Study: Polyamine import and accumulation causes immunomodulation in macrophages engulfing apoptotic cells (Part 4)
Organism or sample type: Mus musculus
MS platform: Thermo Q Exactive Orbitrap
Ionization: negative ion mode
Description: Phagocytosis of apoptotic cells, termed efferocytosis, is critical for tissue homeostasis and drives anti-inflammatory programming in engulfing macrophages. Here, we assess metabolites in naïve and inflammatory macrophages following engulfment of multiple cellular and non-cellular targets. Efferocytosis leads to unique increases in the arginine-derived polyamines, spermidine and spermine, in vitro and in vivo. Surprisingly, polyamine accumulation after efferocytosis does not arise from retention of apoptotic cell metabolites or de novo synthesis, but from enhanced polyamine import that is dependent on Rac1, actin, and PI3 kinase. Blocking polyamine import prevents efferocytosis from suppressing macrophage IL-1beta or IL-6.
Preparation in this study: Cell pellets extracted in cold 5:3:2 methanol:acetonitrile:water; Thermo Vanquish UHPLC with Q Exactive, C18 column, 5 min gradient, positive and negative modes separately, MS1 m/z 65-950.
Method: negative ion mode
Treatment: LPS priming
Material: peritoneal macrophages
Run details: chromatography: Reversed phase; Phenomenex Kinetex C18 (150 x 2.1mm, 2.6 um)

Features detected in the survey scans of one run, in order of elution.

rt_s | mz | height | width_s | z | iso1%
102 | 129.974 | 2.0e4 | 6 | - | -
102 | 178.948 | 1.4e4 | 5 | - | -
102 | 226.965 | 1.3e4 | 5 | - | -
102 | 350.923 | 1.2e4 | 3 | - | -
102 | 240.981 | 1.2e4 | 9 | - | -
102 | 299.005 | 1.1e4 | 4 | - | -
102 | 93.990 | 8.6e3 | 4 | - | -
102 | 288.953 | 7.8e4 | 3 | - | -
102 | 270.974 | 4.6e4 | 6 | - | -
102 | 286.937 | 3.6e4 | 5 | - | -
102 | 118.991 | 3.4e4 | 3 | - | -
102 | 187.991 | 3.0e4 | 7 | - | -
102 | 145.086 | 2.9e4 | 3 | - | -
102 | 264.934 | 2.8e4 | 3 | - | -
102 | 324.946 | 2.7e4 | 5 | - | -
102 | 310.931 | 2.5e4 | 7 | - | -
102 | 284.990 | 2.4e4 | 5 | - | -
102 | 356.940 | 2.4e4 | 3 | - | -
102 | 302.968 | 2.2e4 | 3 | - | -
102 | 234.981 | 2.2e4 | 3 | - | -
102 | 354.924 | 2.0e4 | 4 | - | -
102 | 234.923 | 1.8e4 | 4 | - | -
102 | 201.112 | 1.6e4 | 5 | - | -
102 | 109.984 | 1.6e4 | 5 | - | -
102 | 338.962 | 1.5e4 | 4 | - | -
102 | 165.018 | 1.1e4 | 7 | - | -
102 | 142.011 | 1.0e4 | 2 | - | -
102 | 236.939 | 9.9e3 | 3 | - | -
102 | 89.994 | 9.8e3 | 40 | - | -
102 | 153.945 | 7.9e3 | 33 | - | -
103 | 143.070 | 1.4e5 | 17 | - | -
103 | 229.018 | 1.3e5 | 5 | - | -
103 | 316.947 | 9.7e4 | 3 | - | -
103 | 262.976 | 9.6e4 | 4 | - | -
103 | 220.965 | 8.6e4 | 4 | - | -
103 | 101.034 | 7.6e4 | 67 | - | -
103 | 330.963 | 5.8e4 | 3 | - | -
103 | 209.003 | 5.4e4 | 6 | - | -
103 | 156.990 | 4.9e4 | 7 | - | -
103 | 215.128 | 4.6e4 | 2 | - | -
103 | 276.991 | 3.7e4 | 3 | - | -
103 | 223.019 | 3.1e4 | 4 | - | -
103 | 171.001 | 3.0e4 | 7 | - | -
103 | 384.935 | 3.0e4 | 3 | - | -
103 | 183.102 | 2.8e4 | 2 | - | -
103 | 238.931 | 2.1e4 | 5 | - | -
103 | 332.921 | 2.0e4 | 3 | - | -
103 | 154.995 | 1.9e4 | 12 | - | -
103 | 197.042 | 1.8e4 | 7 | - | -
103 | 89.034 | 1.8e4 | 52 | - | -
103 | 344.979 | 1.6e4 | 3 | - | -
103 | 398.950 | 1.5e4 | 2 | - | -
103 | 392.934 | 1.4e4 | 3 | - | -
103 | 304.926 | 1.4e4 | 3 | - | -
103 | 291.007 | 1.3e4 | 3 | - | -
103 | 142.061 | 8.8e3 | 3 | - | -
103 | 157.086 | 1.2e5 | 3 | - | -
103 | 128.958 | 1.1e5 | 9 | - | -
103 | 159.101 | 7.8e4 | 2 | - | -
103 | 142.974 | 4.9e4 | 8 | - | -
103 | 112.988 | 3.5e4 | 8 | - | -
103 | 88.987 | 2.5e4 | 3 | - | -
103 | 170.943 | 1.4e4 | 7 | - | -
103 | 125.023 | 1.4e4 | 25 | - | -
103 | 306.919 | 1.1e4 | 2 | - | -
103 | 100.039 | 9.6e4 | 51 | - | -
103 | 168.988 | 9.3e4 | 1 | - | -
103 | 110.999 | 8.1e4 | 2 | - | -
103 | 104.952 | 5.7e4 | 8 | - | -
103 | 238.989 | 4.6e4 | 5 | - | -
103 | 112.980 | 4.1e4 | 13 | - | -
103 | 114.988 | 3.7e4 | 12 | - | -
103 | 131.989 | 3.7e4 | 3 | - | -
103 | 169.086 | 2.9e4 | 4 | - | -
103 | 109.998 | 1.2e4 | 6 | - | -
104 | 101.059 | 1.4e5 | 66 | - | -
104 | 87.018 | 1.3e5 | 63 | - | -
104 | 270.171 | 7.8e4 | 2 | - | -
104 | 84.019 | 3.4e4 | 12 | - | -
104 | 184.915 | 3.1e4 | 10 | - | -
104 | 96.019 | 2.3e4 | 26 | - | -
104 | 213.113 | 1.6e4 | 2 | - | -
104 | 108.995 | 1.3e4 | 2 | - | -
104 | 180.040 | 8.9e3 | 7 | - | -
104 | 180.988 | 1.2e5 | 2 | - | -
104 | 88.002 | 6.8e4 | 60 | - | -
104 | 112.014 | 6.6e4 | 4 | - | -
104 | 234.063 | 5.3e4 | 2 | - | -
104 | 126.029 | 4.6e4 | 15 | - | -
104 | 128.009 | 4.0e4 | 17 | - | -
104 | 111.030 | 3.0e4 | 4 | - | -
104 | 187.097 | 2.1e4 | 12 | - | -
104 | 114.029 | 1.8e4 | 6 | - | -
104 | 178.993 | 1.7e4 | 7 | - | -
104 | 83.035 | 1.6e4 | 4 | - | -
104 | 170.081 | 1.1e4 | 11 | - | -
104 | 93.019 | 1.0e4 | 3 | - | -
105 | 173.117 | 1.3e5 | 2 | - | -
105 | 294.982 | 9.8e4 | 2 | - | -
105 | 230.985 | 8.8e4 | 2 | - | -
105 | 227.041 | 6.7e4 | 3 | - | -
105 | 213.025 | 5.5e4 | 3 | - | -
105 | 167.019 | 2.2e4 | 2 | - | -
105 | 128.045 | 1.7e4 | 23 | - | -
105 | 193.089 | 1.6e4 | 2 | - | -
105 | 157.122 | 1.1e5 | 41 | - | -
105 | 249.077 | 6.5e4 | 2 | - | -
105 | 229.144 | 5.4e4 | 2 | - | -
105 | 179.056 | 3.6e4 | 12 | - | -
105 | 683.267 | 1.8e4 | 6 | - | -
105 | 167.056 | 1.4e4 | 4 | - | -
105 | 142.086 | 1.2e4 | 10 | - | -
105 | 154.025 | 1.2e4 | 3 | - | -
105 | 96.008 | 1.4e5 | 63 | - | -
105 | 68.994 | 1.4e5 | 61 | - | -
105 | 236.979 | 8.4e4 | 2 | - | -
105 | 127.050 | 7.6e4 | 16 | - | -
105 | 187.133 | 6.8e4 | 4 | - | -
105 | 497.167 | 5.9e4 | 2 | - | -
105 | 235.100 | 4.8e4 | 4 | - | -
105 | 241.144 | 4.6e4 | 2 | - | -
105 | 159.084 | 3.7e4 | 13 | - | -
105 | 344.979 | 3.7e4 | 2 | - | -
105 | 126.904 | 2.6e4 | 62 | - | -
105 | 227.128 | 2.5e4 | 5 | - | -
105 | 169.061 | 2.4e4 | 15 | - | -
105 | 124.058 | 2.1e4 | 13 | - | -
105 | 193.008 | 1.9e4 | 60 | - | -
105 | 253.111 | 1.8e4 | 3 | - | -
105 | 159.047 | 1.5e4 | 2 | - | -
105 | 131.045 | 1.4e4 | 34 | - | -
105 | 123.066 | 1.4e4 | 4 | - | -
105 | 227.121 | 1.3e4 | 3 | - | -
106 | 116.933 | 1.2e5 | 6 | - | -
106 | 255.087 | 5.8e4 | 2 | - | -
106 | 158.911 | 5.2e4 | 20 | - | -
106 | 301.120 | 5.0e4 | 2 | - | -
106 | 161.063 | 4.9e4 | 3 | - | -
106 | 98.043 | 2.6e4 | 16 | - | -
106 | 241.057 | 2.3e4 | 3 | - | -
106 | 237.116 | 2.1e4 | 5 | - | -
106 | 240.160 | 2.0e4 | 2 | - | -
106 | 261.059 | 1.5e4 | 2 | - | -
106 | 235.082 | 1.4e4 | 3 | - | -
106 | 183.026 | 1.3e4 | 8 | - | -
106 | 219.175 | 1.3e4 | 8 | - | -
106 | 157.068 | 1.2e5 | 4 | 1 | 19
106 | 140.985 | 9.7e4 | 57 | - | -
106 | 157.061 | 4.2e4 | 16 | - | -
106 | 498.289 | 3.8e4 | 2 | - | -
106 | 221.085 | 3.8e4 | 4 | - | -
106 | 209.084 | 2.3e4 | 5 | - | -
106 | 123.038 | 2.1e4 | 12 | - | -
106 | 168.077 | 1.4e4 | 6 | - | -
106 | 109.014 | 1.1e4 | 45 | - | -
107 | 156.065 | 1.4e5 | 25 | - | -
107 | 318.979 | 1.3e5 | 2 | - | -
107 | 307.065 | 1.2e5 | 6 | - | -
107 | 144.065 | 9.0e4 | 27 | - | -
107 | 93.000 | 8.5e4 | 9 | - | -
107 | 117.054 | 8.2e4 | 27 | - | -
107 | 448.306 | 7.8e4 | 2 | - | -
107 | 128.070 | 7.5e4 | 60 | - | -
107 | 139.050 | 7.3e4 | 15 | - | -
107 | 172.097 | 5.3e4 | 29 | - | -
107 | 239.094 | 4.1e4 | 6 | - | -
107 | 315.181 | 3.8e4 | 2 | - | -
107 | 375.052 | 3.0e4 | 4 | - | -
107 | 255.232 | 2.4e4 | 21 | - | -
107 | 171.138 | 2.4e4 | 26 | - | -
107 | 131.985 | 2.1e4 | 14 | - | -
107 | 162.055 | 2.0e4 | 29 | - | -
107 | 141.054 | 1.9e4 | 16 | - | -
107 | 327.163 | 1.4e4 | 2 | - | -
107 | 363.060 | 1.2e5 | 4 | 1 | 21
107 | 100.003 | 1.1e5 | 66 | - | -
107 | 223.100 | 6.0e4 | 5 | - | -
107 | 160.910 | 5.6e4 | 20 | - | -
107 | 127.039 | 5.1e4 | 40 | - | -
107 | 111.055 | 4.6e4 | 15 | - | -
107 | 141.029 | 4.6e4 | 52 | - | -
107 | 131.070 | 4.3e4 | 18 | - | -
107 | 377.075 | 4.0e4 | 4 | - | -
107 | 108.044 | 3.6e4 | 4 | - | -
107 | 177.094 | 3.6e4 | 4 | - | -
107 | 154.061 | 3.4e4 | 22 | - | -
107 | 124.039 | 2.9e4 | 21 | - | -
107 | 127.075 | 2.6e4 | 10 | - | -
107 | 321.080 | 2.5e4 | 5 | - | -
107 | 367.086 | 2.4e4 | 6 | - | -
107 | 170.978 | 2.3e4 | 7 | - | -
107 | 225.007 | 2.1e4 | 3 | - | -
107 | 136.039 | 1.9e4 | 10 | - | -
107 | 149.034 | 1.8e4 | 6 | - | -
107 | 108.038 | 1.6e4 | 6 | - | -
107 | 136.014 | 1.5e4 | 7 | - | -
107 | 203.057 | 1.2e4 | 5 | - | -
107 | 300.043 | 9.7e4 | 4 | - | -
107 | 367.031 | 6.8e4 | 4 | - | -
107 | 146.023 | 6.7e4 | 5 | - | -
107 | 301.041 | 6.0e4 | 5 | - | -
107 | 178.061 | 5.0e4 | 12 | - | -
107 | 394.975 | 4.0e4 | 2 | - | -
107 | 151.050 | 3.9e4 | 12 | - | -
107 | 126.055 | 3.5e4 | 27 | - | -
107 | 125.054 | 3.4e4 | 16 | - | -
107 | 125.899 | 3.0e4 | 3 | - | -
107 | 141.066 | 2.8e4 | 11 | - | -
107 | 100.932 | 2.8e4 | 13 | - | -
107 | 117.002 | 2.7e4 | 11 | - | -
107 | 152.001 | 2.4e4 | 17 | - | -
107 | 283.264 | 2.1e4 | 15 | - | -
107 | 139.061 | 2.1e4 | 11 | - | -
107 | 201.077 | 1.7e4 | 4 | - | -
107 | 188.057 | 1.6e4 | 9 | - | -
107 | 148.062 | 1.5e4 | 5 | - | -
107 | 143.035 | 1.4e4 | 4 | - | -
107 | 143.053 | 1.4e4 | 11 | - | -
107 | 93.044 | 1.3e4 | 4 | - | -
108 | 130.050 | 6.3e4 | 43 | - | -
108 | 124.003 | 2.2e4 | 26 | - | -
108 | 254.176 | 1.1e5 | 2 | - | -
108 | 368.976 | 7.2e4 | 2 | - | -
108 | 111.044 | 1.7e4 | 17 | - | -
108 | 194.056 | 1.4e4 | 5 | - | -
108 | 110.023 | 1.1e5 | 41 | - | -
108 | 112.039 | 9.4e4 | 41 | - | -
108 | 256.959 | 8.7e4 | 6 | - | -
108 | 187.009 | 8.1e4 | 6 | - | -
108 | 377.021 | 6.4e4 | 4 | 1 | 23
108 | 152.045 | 6.0e4 | 15 | - | -
108 | 110.071 | 5.1e4 | 10 | - | -
108 | 164.926 | 5.0e4 | 7 | - | -
108 | 201.025 | 5.0e4 | 5 | - | -
108 | 152.967 | 3.6e4 | 6 | - | -
108 | 76.968 | 3.5e4 | 5 | - | -
108 | 125.899 | 3.4e4 | 3 | - | -
108 | 113.059 | 3.3e4 | 18 | - | -
108 | 153.029 | 2.6e4 | 12 | - | -
108 | 171.076 | 2.4e4 | 14 | - | -
108 | 281.088 | 2.3e4 | 6 | - | -
108 | 221.957 | 2.2e4 | 5 | - | -
108 | 192.077 | 2.1e4 | 9 | - | -
108 | 88.039 | 1.9e4 | 40 | - | -
108 | 156.040 | 1.9e4 | 13 | - | -
108 | 282.083 | 1.9e4 | 3 | - | -
108 | 223.063 | 1.9e4 | 4 | - | -
108 | 237.061 | 1.5e4 | 5 | - | -
108 | 253.056 | 1.5e4 | 5 | - | -
109 | 310.163 | 1.2e5 | 1 | - | -
109 | 443.141 | 1.1e5 | 5 | 1 | 31
109 | 267.072 | 8.5e4 | 6 | - | -
109 | 143.045 | 6.3e4 | 18 | - | -
109 | 359.065 | 5.9e4 | 9 | - | -
109 | 482.261 | 5.8e4 | 1 | - | -
109 | 166.061 | 5.6e4 | 12 | - | -
109 | 127.013 | 4.3e4 | 25 | - | -
109 | 253.144 | 3.7e4 | 2 | - | -
109 | 234.975 | 3.6e4 | 7 | - | -
109 | 94.028 | 3.3e4 | 13 | - | -
109 | 369.035 | 3.1e4 | 5 | - | -
109 | 136.006 | 2.8e4 | 27 | - | -
109 | 94.970 | 2.8e4 | 16 | - | -
109 | 116.042 | 2.7e4 | 29 | - | -
109 | 193.072 | 2.7e4 | 11 | - | -
109 | 140.034 | 2.6e4 | 22 | - | -
109 | 343.099 | 2.6e4 | 6 | - | -
109 | 178.942 | 2.5e4 | 6 | - | -
109 | 201.112 | 2.4e4 | 2 | - | -
109 | 153.066 | 2.4e4 | 14 | - | -
109 | 354.073 | 2.3e4 | 5 | - | -
109 | 323.030 | 2.1e4 | 3 | - | -
109 | 152.082 | 2.1e4 | 11 | - | -
109 | 115.989 | 2.1e4 | 60 | - | -
109 | 313.114 | 2.0e4 | 9 | - | -
109 | 383.051 | 1.9e4 | 4 | - | -
109 | 222.065 | 1.8e4 | 4 | - | -
109 | 144.029 | 1.8e4 | 19 | - | -
109 | 307.052 | 1.7e4 | 4 | - | -
109 | 71.271 | 1.6e4 | 4 | - | -
109 | 437.022 | 1.6e4 | 3 | - | -
109 | 185.006 | 1.6e4 | 1 | - | -
109 | 111.038 | 1.5e4 | 5 | - | -
109 | 163.951 | 1.5e4 | 7 | - | -
109 | 212.093 | 1.5e4 | 7 | - | -
109 | 102.029 | 1.4e4 | 3 | - | -
109 | 277.051 | 1.3e5 | 5 | - | -
109 | 158.977 | 8.1e4 | 7 | - | -
109 | 140.045 | 7.7e4 | 14 | - | -
109 | 105.018 | 6.4e4 | 16 | - | -
109 | 201.149 | 5.4e4 | 3 | - | -
109 | 107.037 | 4.3e4 | 25 | - | -
109 | 295.137 | 3.9e4 | 2 | - | -
109 | 155.045 | 3.6e4 | 19 | - | -
109 | 276.053 | 2.5e4 | 4 | - | -
109 | 327.093 | 2.4e4 | 5 | - | -
109 | 297.065 | 2.3e4 | 6 | - | -
109 | 84.021 | 2.2e4 | 21 | - | -
109 | 192.964 | 2.2e4 | 6 | - | -
109 | 238.087 | 2.1e4 | 5 | - | -
109 | 236.970 | 1.9e4 | 4 | - | -
109 | 168.040 | 1.7e4 | 15 | - | -
109 | 162.077 | 1.7e4 | 8 | - | -
109 | 206.979 | 1.6e4 | 5 | - | -
110 | 137.034 | 9.2e4 | 15 | - | -
110 | 172.993 | 8.3e4 | 7 | - | -
110 | 110.043 | 7.6e4 | 17 | - | -
110 | 151.060 | 4.9e4 | 16 | - | -
110 | 235.973 | 2.6e4 | 6 | - | -
110 | 182.056 | 2.2e4 | 11 | - | -
110 | 216.088 | 1.9e4 | 10 | - | -
110 | 302.073 | 1.5e4 | 2 | - | -
110 | 192.928 | 1.4e4 | 5 | - | -
110 | 242.943 | 1.0e5 | 7 | - | -
110 | 84.027 | 9.6e4 | 30 | - | -
110 | 92.973 | 7.5e4 | 26 | - | -
110 | 135.044 | 6.9e4 | 8 | - | -
110 | 283.137 | 4.5e4 | 2 | - | -
110 | 218.006 | 3.2e4 | 5 | - | -
110 | 302.099 | 2.4e4 | 4 | - | -
110 | 178.993 | 2.4e4 | 7 | - | -
110 | 178.948 | 2.2e4 | 5 | - | -
110 | 177.967 | 2.0e4 | 7 | - | -
110 | 207.942 | 1.9e4 | 6 | - | -
110 | 219.088 | 1.8e4 | 7 | - | -
110 | 196.072 | 1.6e4 | 4 | - | -
110 | 214.073 | 1.5e4 | 8 | - | -
110 | 204.088 | 1.5e4 | 8 | - | -
110 | 147.030 | 1.5e4 | 10 | - | -
110 | 162.030 | 1.4e4 | 11 | - | -
110 | 103.002 | 1.4e4 | 4 | - | -
110 | 151.039 | 1.0e5 | 2 | - | -
110 | 534.984 | 9.5e4 | 1 | - | -
110 | 290.197 | 3.2e4 | 2 | - | -
110 | 112.988 | 2.4e4 | 5 | - | -
110 | 126.066 | 1.9e4 | 13 | - | -
110 | 147.945 | 1.7e4 | 10 | - | -
110 | 176.045 | 1.7e4 | 11 | - | -
110 | 149.034 | 1.5e4 | 2 | - | -
110 | 132.029 | 1.3e4 | 2 | - | -
111 | 252.103 | 7.4e4 | 7 | - | -
111 | 123.019 | 7.1e4 | 16 | - | -
111 | 112.050 | 3.7e4 | 10 | - | -
111 | 225.061 | 3.5e4 | 2 | - | -
111 | 126.018 | 3.2e4 | 28 | - | -
111 | 228.994 | 3.0e4 | 4 | - | -
111 | 211.046 | 2.5e4 | 2 | - | -
111 | 123.066 | 1.6e4 | 3 | - | -
111 | 88.011 | 1.6e4 | 19 | - | -
111 | 177.041 | 1.5e4 | 11 | - | -
111 | 203.056 | 1.4e4 | 3 | - | -
111 | 165.040 | 9.2e4 | 2 | - | -
111 | 309.153 | 5.1e4 | 2 | - | -
111 | 220.959 | 3.5e4 | 6 | - | -
111 | 135.944 | 2.8e4 | 9 | - | -
111 | 166.923 | 2.1e4 | 6 | - | -
111 | 137.071 | 1.9e4 | 15 | - | -
111 | 206.944 | 1.9e4 | 8 | - | -
111 | 191.093 | 1.7e4 | 8 | - | -
111 | 123.030 | 1.6e4 | 11 | - | -
111 | 117.029 | 1.4e4 | 3 | - | -
111 | 148.061 | 1.3e4 | 2 | - | -
111 | 73.011 | 1.3e4 | 16 | - | -
111 | 365.140 | 3.1e4 | 2 | - | -
111 | 254.176 | 2.3e4 | 2 | - | -
111 | 209.109 | 1.4e4 | 5 | - | -
112 | 275.168 | 2.7e4 | 2 | - | -
112 | 277.184 | 2.3e4 | 3 | - | -
112 | 139.014 | 2.1e4 | 18 | - | -
112 | 241.038 | 1.1e4 | 2 | - | -
112 | 194.973 | 2.0e4 | 11 | - | -
113 | 247.082 | 1.5e5 | 2 | - | -
113 | 345.049 | 1.2e5 | 9 | 1 | 15
113 | 355.139 | 9.0e4 | 2 | - | -
113 | 123.007 | 8.8e4 | 3 | - | -
113 | 116.933 | 7.3e4 | 2 | - | -
113 | 125.899 | 6.8e4 | 4 | - | -
113 | 323.168 | 6.2e4 | 3 | - | -
113 | 111.007 | 6.1e4 | 3 | - | -
113 | 139.002 | 4.9e4 | 2 | - | -
113 | 256.191 | 4.7e4 | 2 | - | -
113 | 141.018 | 4.3e4 | 2 | - | -
113 | 201.040 | 4.3e4 | 2 | - | -
113 | 185.045 | 4.1e4 | 2 | - | -
113 | 141.091 | 3.7e4 | 2 | - | -
113 | 132.044 | 3.5e4 | 2 | - | -
113 | 137.023 | 3.5e4 | 21 | - | -
113 | 257.175 | 3.4e4 | 2 | - | -
113 | 132.866 | 2.9e4 | 6 | - | -
113 | 112.003 | 2.9e4 | 59 | - | -
113 | 253.093 | 2.8e4 | 9 | - | -
113 | 84.950 | 2.7e4 | 10 | - | -
113 | 155.070 | 2.3e4 | 13 | - | -
113 | 97.028 | 2.3e4 | 2 | - | -
113 | 228.088 | 1.9e4 | 2 | - | -
113 | 134.864 | 1.7e4 | 5 | - | -
113 | 81.033 | 1.7e4 | 2 | - | -
113 | 249.061 | 1.6e4 | 2 | - | -
113 | 134.023 | 1.6e4 | 6 | - | -
113 | 156.029 | 1.6e4 | 2 | - | -
